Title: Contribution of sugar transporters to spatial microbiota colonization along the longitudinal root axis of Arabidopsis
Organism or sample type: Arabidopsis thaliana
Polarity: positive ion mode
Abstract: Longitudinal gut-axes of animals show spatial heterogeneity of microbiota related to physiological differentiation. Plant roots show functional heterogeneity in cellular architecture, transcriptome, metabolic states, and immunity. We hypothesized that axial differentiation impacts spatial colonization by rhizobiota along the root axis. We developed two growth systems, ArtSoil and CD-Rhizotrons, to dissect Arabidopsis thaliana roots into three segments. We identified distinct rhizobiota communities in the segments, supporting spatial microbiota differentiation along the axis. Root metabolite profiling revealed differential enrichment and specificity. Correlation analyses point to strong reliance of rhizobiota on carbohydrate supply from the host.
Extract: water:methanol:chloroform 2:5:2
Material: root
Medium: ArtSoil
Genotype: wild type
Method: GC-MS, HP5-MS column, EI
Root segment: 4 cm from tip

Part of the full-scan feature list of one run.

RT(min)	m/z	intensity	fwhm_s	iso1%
5.24	77.020	2.2e5	3	-
5.24	184.037	1.4e5	1	11
5.24	134.041	1.1e5	1	10
5.24	214.046	5.6e4	1	12
5.26	73.046	6.9e5	2	-
5.26	200.067	4.5e5	1	11
5.26	75.025	3.8e5	18	-
5.26	68.993	7.8e4	15	-
5.26	89.040	6.9e4	1	10
5.26	74.046	6.0e4	1	-
5.26	108.023	5.9e4	1	5
5.26	80.031	5.1e4	1	-
5.26	146.078	4.2e4	9	-
5.26	88.056	4.1e4	1	-
5.26	199.048	4.0e4	1	-
5.26	78.025	3.0e4	39	-
5.26	76.025	2.9e4	18	-
5.26	86.040	2.5e4	12	-
5.26	81.014	2.4e4	1	-
5.26	177.101	2.1e4	1	11
5.26	60.026	1.9e4	2	-
5.28	148.065	2.5e4	13	-
5.29	281.046	5.1e5	1	29
5.29	265.014	8.7e4	1	26
5.29	248.983	4.7e4	1	-
5.29	207.029	3.0e4	1	20
5.29	192.981	2.8e4	1	-
5.29	133.013	2.8e4	1	-
5.30	221.080	2.5e5	1	22
5.30	263.106	4.1e4	1	27
5.33	79.040	1.4e5	110	-
5.44	89.040	2.0e4	1	10
5.47	113.051	3.5e5	1	10
5.47	128.074	2.9e4	1	13
5.47	131.059	1.9e4	1	-
5.52	281.047	3.5e4	1	28
5.57	73.046	2.8e5	2	-
5.57	89.038	6.6e4	1	9
5.57	104.051	4.9e4	1	10
5.57	74.044	4.3e4	1	-
5.57	119.074	2.4e4	1	9
5.75	102.036	5.6e4	1	10
5.75	175.100	2.5e4	1	16
5.76	131.085	2.3e4	1	-
5.83	152.051	1.8e5	1	13
5.83	166.066	3.1e4	1	-
5.85	207.030	2.7e5	1	20
5.85	295.099	7.2e4	1	29
6.06	207.030	6.2e5	1	-
6.06	295.098	1.6e5	1	31
6.06	208.030	1.3e5	1	-
6.06	209.025	8.6e4	1	-
6.06	190.999	3.6e4	1	23
6.06	225.039	3.1e4	1	-
6.06	73.123	2.1e4	2	-
6.07	77.021	1.8e5	2	-
6.07	130.066	1.2e5	1	-
6.07	134.041	1.1e5	1	10
6.07	199.060	7.6e4	1	12
6.07	184.037	6.8e4	1	11
6.07	107.016	6.6e4	1	5
6.07	110.019	3.1e4	1	4
6.07	72.038	2.1e4	1	-
6.10	150.051	2.3e4	1	-
6.11	147.064	1.4e6	1	15
6.11	73.046	1.4e6	1	8
6.11	117.072	7.4e5	1	10
6.11	191.089	2.8e5	1	-
6.11	190.081	2.6e5	1	-
6.11	149.053	2.0e5	1	-
6.11	66.020	9.6e4	1	-
6.11	133.038	7.5e4	1	-
6.11	219.083	7.1e4	1	19
6.11	131.033	6.4e4	1	15
6.11	192.088	5.7e4	1	-
6.11	88.033	3.3e4	1	-
6.11	129.035	2.3e4	1	-
6.11	61.010	2.3e4	2	-
6.11	193.087	2.1e4	1	13
6.11	175.058	2.1e4	1	-
6.11	72.038	1.9e4	2	-
6.11	101.040	1.9e4	1	-
6.13	131.086	1.3e5	1	11
6.13	184.037	5.3e4	1	11
6.13	110.020	4.4e4	1	4
6.13	200.068	3.9e4	1	12
6.13	115.056	2.5e4	1	12
6.20	173.096	3.5e4	1	15
6.20	117.034	2.4e4	1	-
6.39	72.079	3.3e4	1	-
6.56	244.038	2.6e4	1	-
6.58	116.087	5.2e4	2	12
6.80	281.046	4.2e4	1	27
7.01	147.065	5.1e6	1	17
7.01	73.046	3.5e6	1	-
7.01	133.049	1.6e6	1	-
7.01	220.080	9.4e5	1	18
7.01	235.103	8.3e5	1	20
7.01	149.053	8.1e5	1	-
7.01	75.029	4.9e5	2	-
7.01	205.093	4.6e5	1	18
7.01	100.020	4.2e5	2	9
7.01	131.033	4.0e5	1	-
7.01	160.023	3.9e5	1	14
7.01	146.078	3.9e5	1	-
7.01	190.070	3.9e5	1	17
7.01	86.041	3.8e5	1	9
7.01	74.047	3.5e5	1	-
7.01	89.041	2.9e5	1	9
7.01	134.048	2.6e5	1	-
7.01	72.037	2.1e5	1	-
7.01	162.086	2.1e5	1	-
7.01	71.989	1.9e5	1	-
7.01	132.030	1.6e5	1	-
7.01	103.043	1.5e5	1	-
7.01	135.043	1.5e5	1	-
7.01	69.974	1.2e5	1	7
7.01	174.038	1.2e5	1	-
7.01	150.051	1.1e5	1	-
7.01	119.033	9.6e4	1	13
7.01	86.004	8.6e4	1	-
7.01	163.067	8.1e4	1	-
7.01	117.017	7.4e4	1	-
7.01	148.173	6.6e4	1	-
7.01	115.002	6.3e4	1	-
7.01	151.043	5.3e4	1	12
7.01	61.015	5.2e4	1	-
7.01	60.031	4.9e4	1	-
7.01	117.049	4.3e4	1	-
7.01	66.020	4.2e4	2	-
7.01	76.027	3.8e4	2	-
7.01	103.001	3.4e4	1	-
7.01	88.027	3.3e4	1	-
7.01	70.020	3.0e4	1	-
7.01	118.026	2.6e4	1	-
7.01	188.053	2.6e4	1	-
7.01	104.048	2.5e4	1	-
7.01	105.022	2.5e4	1	15
7.01	175.047	2.5e4	1	-
7.01	164.074	2.4e4	1	-
7.01	71.030	2.0e4	1	-
7.03	355.066	2.4e5	1	33
7.03	266.996	1.9e5	1	24
7.05	142.066	2.1e4	2	13
7.22	147.062	1.9e5	1	15
7.22	149.052	2.2e4	1	-
7.34	180.080	4.0e4	1	15
7.40	281.045	2.4e5	1	26
7.40	73.045	9.6e4	2	9
7.40	265.013	2.7e4	1	26
7.40	149.052	2.0e4	2	-
7.40	248.982	1.9e4	1	-
7.40	147.062	1.7e5	2	14
7.40	369.113	8.3e4	1	37
7.45	241.042	2.3e5	1	16
7.45	163.057	3.7e4	1	16
7.52	184.037	2.5e4	1	12
7.52	134.041	2.1e4	2	11
7.55	73.046	1.2e6	1	-
7.55	132.083	9.0e5	1	11
7.55	89.040	1.5e5	1	10
7.55	74.047	1.1e5	1	-
7.55	103.056	2.9e4	1	-
7.55	191.113	2.4e4	1	18
7.80	228.064	1.3e6	1	13
7.80	73.046	1.1e6	1	8
7.80	110.020	5.3e5	1	3
7.80	184.038	5.1e5	1	10
7.80	134.042	4.6e5	1	9
7.80	77.021	4.2e5	1	9
7.80	68.994	1.6e5	1	-
7.80	136.022	9.4e4	1	5
7.80	285.084	8.0e4	1	16
7.80	118.047	3.9e4	1	13
7.80	130.067	2.8e4	2	-
7.80	63.006	2.8e4	1	-
7.80	72.038	2.5e4	1	-
7.80	60.024	2.3e4	1	-
7.80	116.051	2.2e4	1	-
7.84	281.047	4.0e4	1	28
8.04	147.064	3.2e5	2	15
8.04	281.047	2.3e5	1	27
8.04	73.046	1.1e5	2	-
8.04	369.116	7.2e4	1	35
8.04	189.084	7.2e4	1	16
8.04	149.054	3.6e4	2	-
8.04	265.015	2.4e4	1	-
8.04	171.074	2.1e4	1	17
8.07	174.110	3.4e4	1	18
8.15	73.046	8.7e4	2	10
8.19	179.049	5.5e4	1	14
8.19	135.060	3.7e4	1	14
8.19	105.032	2.8e4	1	8
8.29	175.145	3.5e4	2	16
8.32	116.051	2.9e4	1	-
8.39	84.079	3.7e4	2	7
8.44	174.110	1.0e5	2	17
8.53	299.073	8.3e6	1	-
8.53	300.069	3.8e6	1	-
8.53	73.046	3.8e6	1	9
8.53	301.066	2.2e6	1	19
8.53	147.064	1.3e6	1	16
8.53	207.030	6.5e5	1	-
8.53	190.999	5.1e5	1	-
8.53	133.012	4.7e5	1	-
8.53	205.103	4.6e5	1	19
8.53	133.042	3.4e5	1	15
8.53	117.034	3.2e5	1	9
8.53	151.031	2.5e5	1	9
8.53	75.034	2.4e5	1	-
8.53	131.033	2.1e5	1	15
8.53	149.051	2.1e5	1	-
8.53	134.995	1.8e5	1	-
8.53	218.111	1.7e5	1	21
8.53	227.035	1.4e5	1	-
8.53	115.001	1.4e5	1	13
8.53	189.019	1.3e5	1	-
8.53	209.023	1.3e5	1	-
8.53	191.085	1.2e5	1	17
8.53	205.049	1.2e5	1	-
8.53	103.055	1.1e5	1	10
8.53	180.953	1.0e5	1	-
8.53	226.049	1.0e5	1	-
8.53	191.999	1.0e5	1	-
8.53	269.020	9.9e4	1	23
8.53	221.081	9.2e4	1	23
8.53	204.095	8.8e4	1	-
8.53	194.994	8.1e4	1	-
8.53	203.088	7.9e4	1	-
8.53	193.987	7.7e4	1	-
8.53	89.040	6.9e4	1	9
8.53	134.012	6.9e4	1	-
8.53	211.999	6.2e4	1	-
8.53	129.070	5.8e4	1	-
8.53	120.984	5.2e4	1	-
8.53	102.966	5.1e4	1	-
8.53	252.989	5.0e4	1	24
8.53	77.015	4.5e4	1	-
8.53	217.103	4.2e4	1	-
8.53	61.012	4.1e4	1	-
8.53	313.082	4.0e4	1	-
8.53	102.997	3.7e4	1	-
8.53	212.996	3.5e4	1	-
8.53	72.037	3.2e4	1	-
8.53	101.039	3.0e4	1	13
8.53	150.049	2.8e4	1	-
8.53	104.979	2.7e4	1	-
8.53	163.058	2.6e4	1	17
8.53	105.015	2.4e4	1	-
8.53	153.011	2.3e4	1	-
8.53	135.994	2.2e4	1	-
8.53	210.020	2.2e4	1	-
8.53	177.069	2.2e4	1	-
8.53	228.034	2.0e4	1	-
8.53	293.136	1.9e4	1	28
8.54	314.091	2.7e6	1	27
8.54	283.036	1.0e6	1	24
8.54	225.049	5.8e5	1	-
8.54	192.988	4.3e5	1	-
8.54	210.998	4.3e5	1	-
8.54	208.030	1.4e5	1	-
8.54	298.059	1.0e5	1	-
8.54	267.004	8.4e4	1	26
8.54	118.997	6.8e4	1	-
8.54	136.975	6.2e4	1	-
8.54	255.003	5.3e4	1	22
8.54	164.967	4.3e4	1	18
8.54	176.992	4.3e4	2	-
8.54	178.975	4.1e4	1	-
8.54	182.965	3.5e4	1	14
8.54	162.968	2.9e4	1	-
8.54	190.020	2.7e4	1	-
8.54	196.983	2.2e4	1	-
8.89	174.110	8.1e4	1	18
8.91	147.064	1.7e5	2	16
8.91	149.053	2.1e4	2	-
8.97	341.014	7.7e5	2	34
8.97	429.083	4.0e5	2	42
8.97	73.046	3.4e5	2	8
8.97	324.982	2.0e5	2	32
8.97	207.029	2.2e4	2	22
9.01	140.030	1.2e5	1	4
9.01	151.058	7.0e4	1	10
9.01	200.068	5.7e4	1	12
9.01	82.064	5.0e4	1	-
9.01	77.021	4.7e4	2	-
9.01	281.125	2.6e4	1	17
9.01	134.041	2.5e4	2	11
9.01	184.037	2.1e4	2	11
9.16	73.046	6.1e4	3	9
9.16	189.073	1.9e4	1	20
9.20	184.038	1.9e4	1	12
9.25	245.063	2.4e4	1	21
9.38	73.046	5.4e4	2	-
9.38	117.035	4.5e4	1	10
9.38	215.142	4.0e4	1	15
9.39	97.099	9.5e4	1	8
9.39	127.109	8.6e4	1	13
9.39	145.119	6.5e4	1	10
9.39	69.068	5.0e4	1	12
9.39	115.109	4.9e4	1	8
9.39	109.099	2.4e4	1	-
9.39	129.124	2.2e4	1	11
9.39	111.115	2.0e4	1	11
9.48	116.051	2.1e4	1	-
9.48	204.121	1.9e5	1	18
9.48	73.046	1.3e5	2	9
9.48	218.100	9.9e4	1	19
9.48	188.090	3.1e4	1	-
9.48	100.056	2.2e4	1	14
9.78	73.046	1.5e5	2	8
9.78	219.110	7.7e4	1	22
9.78	218.131	6.1e4	1	-
9.78	291.146	3.6e4	1	-
9.78	117.071	2.9e4	1	11
9.78	101.064	2.7e4	1	13
9.78	292.151	2.3e4	1	-
9.87	73.046	8.7e4	2	8
9.87	191.090	4.0e4	2	18
9.87	221.082	7.0e4	1	22
9.87	281.048	2.5e4	1	30
10.08	373.086	2.0e4	2	30
10.09	73.046	7.7e4	2	-
10.09	160.077	3.8e4	2	12
10.09	130.032	2.2e4	2	-
10.77	326.962	2.6e5	2	31
10.77	415.031	1.8e5	2	39
10.77	341.012	1.1e5	2	33
10.77	398.999	7.4e4	2	39
10.77	382.968	3.4e4	2	37
10.77	324.982	2.9e4	2	34
10.77	384.976	1.9e4	2	33
10.77	281.047	5.4e5	2	29
10.77	503.100	1.6e5	2	49
10.77	221.081	4.9e4	2	22
10.80	131.032	2.4e4	2	16
10.80	73.046	5.3e5	2	8
10.80	147.064	4.4e5	2	15
10.80	233.099	1.3e5	2	20
10.80	245.062	9.2e4	1	19
10.80	189.109	7.8e4	2	-
10.80	149.051	6.5e4	2	-
10.80	307.118	5.6e4	2	27
10.80	191.090	5.5e4	1	-
10.80	133.012	4.8e4	2	-
10.80	175.058	4.2e4	1	17
10.80	335.110	4.2e4	2	29
10.80	265.108	4.1e4	1	23
10.80	133.044	3.7e4	2	-
10.80	101.040	3.5e4	1	11
10.80	263.127	3.4e4	1	27
10.80	190.090	3.4e4	2	-
10.80	217.069	3.0e4	2	20
10.83	84.043	2.1e4	2	-
10.89	174.110	6.2e4	2	18
10.90	73.046	6.6e4	3	-
10.98	159.081	3.6e4	2	17
10.98	155.104	2.8e4	2	14
10.98	143.050	2.4e4	2	15
10.98	83.084	2.3e4	2	9
10.98	97.099	2.2e4	2	8
11.11	217.068	2.5e4	1	-
11.12	232.115	2.2e5	1	21
11.12	218.099	3.7e4	1	19
11.12	100.056	3.7e4	2	-
11.12	188.126	2.0e4	1	-
11.13	73.046	3.5e5	2	8
11.13	147.063	1.5e5	3	15
11.13	149.051	2.0e4	3	-
11.14	156.082	6.0e5	2	13
11.14	258.094	7.1e4	2	21
11.14	230.099	6.1e4	2	22
11.16	84.043	1.1e5	2	5
11.16	174.093	6.0e4	1	-
11.16	158.063	2.6e4	1	15
11.20	174.111	3.7e5	2	17
11.20	147.064	1.5e5	2	16
11.20	304.154	1.4e5	2	28
11.20	86.041	3.7e4	2	8
11.20	216.084	2.6e4	2	21
11.20	100.056	2.0e4	2	-
11.27	314.111	7.4e4	2	27
11.33	263.177	4.2e4	2	22
11.50	221.080	3.1e4	2	22
11.67	148.109	3.9e5	2	11
11.67	174.091	1.8e5	2	12
11.67	133.086	4.4e4	2	12
11.67	84.043	2.0e4	2	8
11.81	159.091	2.9e4	2	14
12.05	156.081	4.5e4	1	18
12.06	246.129	2.5e5	1	20
12.06	73.045	1.2e5	2	-
12.06	128.086	6.1e4	1	-
12.06	84.043	5.2e4	2	7
12.06	230.098	3.6e4	1	24
12.06	348.140	1.9e4	1	31
12.14	96.078	6.8e4	2	-
12.14	61.009	3.7e4	2	-
12.14	138.124	2.9e4	2	11
12.22	174.108	2.9e4	2	17
